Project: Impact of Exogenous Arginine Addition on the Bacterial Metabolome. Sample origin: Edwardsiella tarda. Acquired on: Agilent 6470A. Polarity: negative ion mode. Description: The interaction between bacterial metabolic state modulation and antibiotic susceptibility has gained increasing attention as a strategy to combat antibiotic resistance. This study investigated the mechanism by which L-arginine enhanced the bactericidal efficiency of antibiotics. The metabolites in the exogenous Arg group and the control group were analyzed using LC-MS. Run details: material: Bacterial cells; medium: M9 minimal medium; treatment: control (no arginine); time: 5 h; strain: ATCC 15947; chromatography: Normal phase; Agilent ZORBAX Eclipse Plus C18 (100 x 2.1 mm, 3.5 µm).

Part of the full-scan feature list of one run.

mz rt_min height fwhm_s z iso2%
438.262 8.29 8.2e6 5 1 -
424.097 8.29 6.3e6 2 - -
586.299 8.30 5.8e7 6 1 6
100.932 8.30 1.1e7 162 - -
492.234 8.31 8.9e7 4 - -
560.221 8.32 1.5e7 4 1 4
436.245 8.32 1.1e7 7 1 -
628.209 8.32 6.7e6 4 1 -
437.230 8.32 1.6e7 6 1 3
612.315 8.33 3.4e7 5 1 6
393.205 8.34 7.7e7 6 1 3
556.288 8.34 6.2e6 5 1 5
248.960 8.35 1.3e7 6 1 2
316.947 8.35 9.3e6 6 1 3
180.972 8.35 7.2e6 6 1 -
112.984 8.36 4.6e7 6 1 1
174.955 8.36 9.5e6 6 1 -
100.932 8.39 1.2e7 6 - -
115.919 8.41 4.3e7 9 - -
871.483 8.43 1.2e7 4 1 14
426.872 8.43 8.7e6 7 - -
421.645 8.43 8.6e6 4 - -
849.503 8.45 2.7e8 4 1 12
524.171 8.45 4.7e7 5 1 9
1274.756 8.45 1.6e7 4 1 25
106.312 8.45 8.0e6 5 - -
424.247 8.45 4.0e9 5 1 4
227.201 8.45 1.1e8 5 1 1
106.064 8.45 1.9e7 5 - -
426.868 8.45 1.1e7 4 - -
421.650 8.45 1.1e7 4 - -
425.283 8.45 7.4e6 4 - -
106.062 8.46 4.4e7 5 - -
115.919 8.46 3.2e7 5 - -
450.446 8.46 6.1e6 3 - -
112.565 8.46 2.0e7 2 - -
1300.771 8.46 1.2e7 4 1 33
196.037 8.46 9.0e6 5 - -
498.283 8.46 5.7e6 5 1 -
875.518 8.48 1.5e8 5 1 13
